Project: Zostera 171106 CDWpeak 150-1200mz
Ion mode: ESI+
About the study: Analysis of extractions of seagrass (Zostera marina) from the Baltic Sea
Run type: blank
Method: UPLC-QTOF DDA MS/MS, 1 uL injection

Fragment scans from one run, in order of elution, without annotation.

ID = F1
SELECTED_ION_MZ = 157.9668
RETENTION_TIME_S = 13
m/z (Th), I(rel) [%]
158.097, 100
158.002, 67
157.047, 37
157.082, 7
157.102, 3
157.067, 2
157.092, 2
158.037, 2
158.049, 2
157.020, 2
158.147, 1
158.067, 1

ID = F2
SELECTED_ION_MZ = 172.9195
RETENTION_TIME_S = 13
m/z (Th), I(rel) [%]
158.002, 100
158.962, 16
155.975, 6
154.969, 4
154.992, 3
159.100, 3
156.971, 3
154.978, 3
153.987, 2
154.961, 2

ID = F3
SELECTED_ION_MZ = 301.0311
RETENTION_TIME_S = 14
m/z (Th), I(rel) [%]
283.055, 100
240.071, 74
258.884, 69
217.862, 67
172.864, 61
285.093, 58
218.861, 53
285.106, 49
226.866, 49
241.880, 44
259.074, 44
218.875, 39
266.997, 39
173.869, 38

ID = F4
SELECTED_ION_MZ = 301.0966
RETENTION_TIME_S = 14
m/z (Th), I(rel) [%]
217.866, 100
285.104, 53
262.862, 46
267.005, 41
184.025, 36
230.032, 35
258.884, 33
263.867, 33
284.885, 31
285.165, 30
223.882, 29
226.868, 28
281.896, 28
235.871, 25

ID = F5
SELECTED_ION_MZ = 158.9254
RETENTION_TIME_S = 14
m/z (Th), I(rel) [%]
157.082, 100

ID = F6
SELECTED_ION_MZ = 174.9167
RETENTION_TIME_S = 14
m/z (Th), I(rel) [%]
158.002, 100
158.963, 30
159.963, 11
155.974, 8
159.007, 7
169.962, 4
159.110, 3
156.972, 3

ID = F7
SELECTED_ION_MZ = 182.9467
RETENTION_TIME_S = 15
m/z (Th), I(rel) [%]
166.956, 100
168.985, 49
167.014, 46
164.983, 43
159.111, 39
165.103, 37
164.011, 29
159.799, 28
174.030, 27
150.962, 20
165.033, 20
151.006, 19
152.959, 18

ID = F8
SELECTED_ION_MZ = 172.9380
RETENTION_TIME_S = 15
m/z (Th), I(rel) [%]
158.002, 100
158.961, 19
154.965, 7
159.011, 7
154.987, 6
155.977, 4
155.966, 3
158.994, 3
155.846, 2

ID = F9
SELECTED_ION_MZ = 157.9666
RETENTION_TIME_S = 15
m/z (Th), I(rel) [%]
158.002, 100
158.097, 83
157.049, 29
157.041, 11
157.086, 8
158.052, 5
158.156, 4
157.005, 2
157.018, 2
158.039, 2
157.138, 1
157.074, 1
158.119, 1
158.190, 1

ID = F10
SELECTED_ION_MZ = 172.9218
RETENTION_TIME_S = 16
m/z (Th), I(rel) [%]
158.003, 100
158.957, 10
153.952, 6
155.968, 5
156.975, 4
159.008, 4
154.982, 3
158.976, 3
159.046, 2
158.057, 2

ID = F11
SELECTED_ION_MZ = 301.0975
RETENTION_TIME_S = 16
m/z (Th), I(rel) [%]
262.855, 100
217.864, 91
261.125, 90
285.096, 73
285.044, 69
219.945, 68
260.873, 58
268.971, 52
285.108, 52
207.044, 51
267.896, 49
263.863, 48
284.037, 47
285.166, 47

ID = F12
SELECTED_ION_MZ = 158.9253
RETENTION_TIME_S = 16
m/z (Th), I(rel) [%]
156.951, 100

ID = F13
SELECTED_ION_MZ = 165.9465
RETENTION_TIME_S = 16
m/z (Th), I(rel) [%]
155.971, 100
151.030, 32
152.044, 30
150.019, 29
151.037, 28
150.056, 23
151.947, 22

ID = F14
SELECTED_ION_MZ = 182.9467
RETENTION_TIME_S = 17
m/z (Th), I(rel) [%]
165.051, 100
166.964, 69
159.017, 62
166.040, 62
166.958, 55
178.991, 55
161.011, 52
178.980, 52
166.101, 50
154.979, 46
168.964, 36
165.088, 34
168.980, 32
151.938, 31

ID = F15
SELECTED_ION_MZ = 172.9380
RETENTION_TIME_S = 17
m/z (Th), I(rel) [%]
158.003, 100
158.966, 14
158.956, 8
154.965, 3
159.000, 3
155.970, 2

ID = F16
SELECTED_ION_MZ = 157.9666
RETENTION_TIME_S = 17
m/z (Th), I(rel) [%]
154.026, 100

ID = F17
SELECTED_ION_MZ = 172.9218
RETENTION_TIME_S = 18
m/z (Th), I(rel) [%]
158.000, 100
158.007, 72
158.963, 22
154.965, 17
156.018, 5
155.969, 5
158.083, 4
154.980, 3
155.977, 3
159.002, 3
154.989, 3
154.073, 2

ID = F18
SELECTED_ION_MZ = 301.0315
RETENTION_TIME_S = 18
m/z (Th), I(rel) [%]
282.044, 100
217.859, 95
285.104, 95
262.865, 86
258.892, 76
268.980, 75
173.863, 73
220.866, 72
218.866, 64
215.860, 47
260.989, 46
285.168, 45
266.997, 44
172.862, 42

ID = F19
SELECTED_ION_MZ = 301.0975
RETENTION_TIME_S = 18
m/z (Th), I(rel) [%]
285.105, 100
217.857, 98
283.048, 79
263.864, 73
268.973, 72
285.167, 71
201.002, 60
267.898, 57
262.857, 51
242.876, 47
268.080, 38
242.902, 37
285.088, 36
245.876, 34

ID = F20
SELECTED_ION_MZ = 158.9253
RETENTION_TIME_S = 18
m/z (Th), I(rel) [%]
158.095, 100
158.003, 72
158.958, 10
159.099, 7
159.116, 3
159.090, 2
158.158, 2
159.049, 2
158.044, 2
159.004, 2
159.061, 2

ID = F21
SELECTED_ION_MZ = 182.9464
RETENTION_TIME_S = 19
m/z (Th), I(rel) [%]
167.015, 100
168.985, 61
166.959, 58
167.008, 50
153.964, 38
152.042, 27
151.040, 25
165.127, 23
159.020, 22
163.142, 18
150.079, 17
173.940, 16
159.963, 15
156.932, 14

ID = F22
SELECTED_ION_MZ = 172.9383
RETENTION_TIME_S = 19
m/z (Th), I(rel) [%]
158.003, 100
158.961, 17
155.970, 4
158.101, 3
154.963, 2

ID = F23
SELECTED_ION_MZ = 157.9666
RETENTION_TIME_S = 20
m/z (Th), I(rel) [%]
149.968, 100

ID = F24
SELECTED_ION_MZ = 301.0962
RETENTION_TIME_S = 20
m/z (Th), I(rel) [%]
285.097, 100
217.861, 87
284.997, 56
285.174, 46
220.867, 41
286.113, 37
258.888, 35
212.933, 32
186.970, 30
263.867, 30
284.059, 28
201.000, 27
219.940, 27
220.829, 25

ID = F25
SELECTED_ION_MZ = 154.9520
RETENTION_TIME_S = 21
m/z (Th), I(rel) [%]
155.088, 100
154.989, 78
154.002, 21
154.999, 19
155.157, 13
154.965, 8

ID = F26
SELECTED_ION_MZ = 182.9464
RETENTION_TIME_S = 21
m/z (Th), I(rel) [%]
165.043, 100
168.053, 98
167.012, 83
166.955, 75
168.987, 66
155.967, 32
159.081, 30
165.163, 30
176.006, 26
173.019, 23
154.979, 22
164.004, 21
167.038, 20
165.031, 20

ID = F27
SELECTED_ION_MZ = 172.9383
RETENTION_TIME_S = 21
m/z (Th), I(rel) [%]
158.003, 100
158.960, 16
159.007, 5
155.976, 5
154.965, 5
156.966, 4
155.970, 2

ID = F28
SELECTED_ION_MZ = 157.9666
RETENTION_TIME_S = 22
m/z (Th), I(rel) [%]
153.064, 100
154.043, 70

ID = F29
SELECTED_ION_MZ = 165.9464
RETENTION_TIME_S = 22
m/z (Th), I(rel) [%]
155.972, 100
151.035, 76
152.035, 25
151.053, 15
152.042, 13

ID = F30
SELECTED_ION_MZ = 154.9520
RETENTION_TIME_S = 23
m/z (Th), I(rel) [%]
154.988, 100
155.088, 27
153.996, 7
153.960, 6
155.042, 6
153.990, 5

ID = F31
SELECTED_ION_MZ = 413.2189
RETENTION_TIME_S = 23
m/z (Th), I(rel) [%]
301.139, 100
333.843, 89
379.176, 70
246.857, 65
357.872, 58
374.827, 57
400.966, 53
320.862, 50
370.948, 48
374.892, 48
372.959, 46
301.125, 43
327.311, 43
395.890, 43

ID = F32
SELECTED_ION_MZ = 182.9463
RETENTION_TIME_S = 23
m/z (Th), I(rel) [%]
168.979, 100
166.954, 88
165.038, 69
168.051, 45
153.955, 45
169.168, 44
179.001, 39
165.058, 32
178.984, 32
152.029, 26
156.989, 26
152.990, 20
173.156, 20
159.011, 19

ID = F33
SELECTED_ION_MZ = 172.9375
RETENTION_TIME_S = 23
m/z (Th), I(rel) [%]
158.003, 100
158.960, 19
155.976, 10
154.967, 8
156.966, 5
158.969, 4
159.009, 3
155.007, 3
155.969, 2
153.960, 2
156.016, 2

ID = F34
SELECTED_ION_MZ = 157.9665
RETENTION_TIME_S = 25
m/z (Th), I(rel) [%]
153.980, 100
155.146, 75

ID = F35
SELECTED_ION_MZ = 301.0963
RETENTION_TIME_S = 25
m/z (Th), I(rel) [%]
285.102, 100
217.863, 77
220.868, 51
267.003, 31
254.892, 28
216.879, 26
226.865, 26
230.891, 24
256.160, 23
262.851, 22
282.072, 22
286.157, 22
217.850, 20
241.051, 20

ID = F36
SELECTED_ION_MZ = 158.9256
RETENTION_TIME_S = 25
m/z (Th), I(rel) [%]
156.079, 100

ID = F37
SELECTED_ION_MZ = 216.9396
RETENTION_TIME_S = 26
m/z (Th), I(rel) [%]
184.956, 100
156.010, 77
174.954, 69
200.000, 50
188.167, 36
186.968, 33
177.941, 26
177.956, 26
178.949, 26
198.990, 24
177.929, 22
188.008, 21
157.025, 16
172.023, 16

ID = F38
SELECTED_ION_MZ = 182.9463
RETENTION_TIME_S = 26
m/z (Th), I(rel) [%]
168.995, 100
168.051, 74
168.984, 69
165.071, 55
171.173, 49
164.057, 42
165.059, 42
167.017, 38
154.964, 27
156.991, 27
160.920, 26
165.046, 25
168.979, 25
172.208, 24

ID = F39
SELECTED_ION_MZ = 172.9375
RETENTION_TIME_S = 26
m/z (Th), I(rel) [%]
158.002, 100
158.964, 17
156.983, 8
154.968, 7
155.972, 4
156.968, 4
159.007, 3
154.981, 3
166.965, 2

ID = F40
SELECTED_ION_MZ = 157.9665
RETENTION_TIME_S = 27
m/z (Th), I(rel) [%]
155.014, 100
154.009, 69
156.085, 65
152.811, 43
154.972, 37

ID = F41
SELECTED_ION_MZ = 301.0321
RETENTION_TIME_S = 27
m/z (Th), I(rel) [%]
285.105, 100
218.869, 97
244.941, 91
200.797, 86
285.167, 86
262.854, 71
190.872, 63
286.183, 63
172.864, 60
269.009, 60
227.069, 58
243.898, 57
222.862, 52
201.004, 51

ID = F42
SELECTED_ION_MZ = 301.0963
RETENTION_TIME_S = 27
m/z (Th), I(rel) [%]
217.857, 100
218.864, 53
218.875, 34
171.863, 32
266.998, 31
221.938, 20
258.890, 20
201.860, 18
259.025, 16
220.866, 15
258.870, 15
216.882, 15
213.020, 14
283.058, 14

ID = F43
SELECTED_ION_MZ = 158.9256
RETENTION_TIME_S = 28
m/z (Th), I(rel) [%]
155.118, 100

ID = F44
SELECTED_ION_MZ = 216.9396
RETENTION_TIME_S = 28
m/z (Th), I(rel) [%]
174.955, 100
199.997, 64
200.009, 39
157.026, 32
156.011, 27
201.004, 25
173.994, 24
150.966, 24
186.974, 23
184.954, 22
184.962, 21
201.011, 19
168.096, 18
177.953, 17

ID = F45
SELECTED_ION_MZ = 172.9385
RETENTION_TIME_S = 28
m/z (Th), I(rel) [%]
158.002, 100
158.959, 15
158.967, 13
154.980, 8
155.975, 6
159.001, 4
154.960, 3
166.133, 3
154.987, 3
154.995, 2
156.974, 2

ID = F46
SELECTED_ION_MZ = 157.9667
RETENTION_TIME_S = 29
m/z (Th), I(rel) [%]
158.004, 100
158.096, 52
157.045, 34
158.109, 7
157.105, 4
158.154, 3
157.078, 2
157.089, 2
158.058, 2
158.070, 2
157.136, 2
156.972, 2
158.190, 2
158.117, 1

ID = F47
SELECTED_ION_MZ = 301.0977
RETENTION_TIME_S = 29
m/z (Th), I(rel) [%]
266.994, 100
170.871, 84
217.856, 81
267.004, 72
257.053, 69
258.891, 64
170.865, 62
244.871, 62
258.882, 61
173.873, 59
260.863, 59
217.039, 58
243.870, 53
268.084, 53

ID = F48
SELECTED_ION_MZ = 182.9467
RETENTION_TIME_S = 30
m/z (Th), I(rel) [%]
168.980, 100
168.049, 78
165.038, 60
166.960, 52
159.973, 50
178.993, 41
182.951, 37
154.987, 25
158.045, 24
165.977, 22
152.057, 21
163.996, 18
179.932, 17

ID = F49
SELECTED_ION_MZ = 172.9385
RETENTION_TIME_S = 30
m/z (Th), I(rel) [%]
158.002, 100
158.961, 29
154.971, 7
159.007, 7
155.971, 5
155.978, 4
154.992, 4
153.952, 4
156.916, 2
156.968, 2
156.961, 2

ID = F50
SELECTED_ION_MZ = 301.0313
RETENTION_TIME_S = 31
m/z (Th), I(rel) [%]
285.175, 100
217.849, 73
217.862, 70
285.111, 58
285.159, 58
254.927, 54
283.054, 50
218.861, 46
172.860, 44
258.890, 44
262.863, 44
219.057, 42
244.952, 38
185.972, 37

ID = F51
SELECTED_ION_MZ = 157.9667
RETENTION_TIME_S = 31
m/z (Th), I(rel) [%]
158.001, 100
158.097, 96
157.047, 38
158.090, 33
157.086, 12
158.047, 2
158.158, 1
156.969, 1

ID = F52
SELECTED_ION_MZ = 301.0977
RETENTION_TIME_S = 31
m/z (Th), I(rel) [%]
217.858, 100
258.894, 66
258.124, 38
267.009, 36
220.869, 34
218.876, 30
282.055, 27
245.894, 27
216.901, 26
244.901, 26
220.858, 26
245.046, 25
285.111, 25
226.879, 25

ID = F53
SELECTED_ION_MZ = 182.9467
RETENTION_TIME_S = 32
m/z (Th), I(rel) [%]
166.958, 100
165.044, 54
167.003, 39
168.045, 30
167.980, 29
166.060, 20
168.983, 20
150.070, 18
168.975, 16

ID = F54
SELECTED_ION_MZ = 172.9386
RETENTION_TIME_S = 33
m/z (Th), I(rel) [%]
158.003, 100
158.960, 17
154.969, 4
154.979, 4
158.096, 3
155.972, 3

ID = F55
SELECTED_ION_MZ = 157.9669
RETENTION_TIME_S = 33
m/z (Th), I(rel) [%]
158.003, 100
158.092, 64
158.102, 42
157.046, 29
157.099, 12
158.051, 8
157.105, 7
158.153, 5
157.084, 4
158.062, 3
157.068, 2
158.036, 2

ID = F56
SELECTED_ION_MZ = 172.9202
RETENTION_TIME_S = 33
m/z (Th), I(rel) [%]
158.003, 100
155.980, 8
158.963, 8
154.966, 6
155.974, 3
156.966, 3
158.995, 3
161.073, 3

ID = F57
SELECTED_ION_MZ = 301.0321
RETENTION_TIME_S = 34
m/z (Th), I(rel) [%]
217.863, 100
261.024, 95
285.097, 92
218.864, 79
262.846, 74
284.094, 66
199.996, 61
285.166, 57
266.922, 52
174.876, 51
199.871, 51
284.108, 51
173.870, 50
201.022, 48

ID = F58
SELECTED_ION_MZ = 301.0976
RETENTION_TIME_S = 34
m/z (Th), I(rel) [%]
217.862, 100
285.175, 63
256.969, 47
282.058, 45
262.872, 44
233.888, 37
258.894, 37
260.869, 29
285.107, 27
262.860, 24
283.052, 23
284.159, 23
220.864, 21
201.018, 20

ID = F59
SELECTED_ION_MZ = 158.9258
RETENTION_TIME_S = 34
m/z (Th), I(rel) [%]
158.003, 100
158.096, 87
157.995, 26
159.104, 21
158.959, 15
159.117, 12
158.149, 6
159.031, 3
158.967, 2
159.008, 2
159.059, 2
159.076, 2
158.117, 2

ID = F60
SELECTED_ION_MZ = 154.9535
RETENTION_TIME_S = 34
m/z (Th), I(rel) [%]
154.990, 100
155.086, 67
154.982, 65
154.997, 57
153.960, 28
154.048, 27
155.055, 14
154.961, 13
154.001, 13
155.151, 13
153.867, 12
154.028, 11
154.933, 11
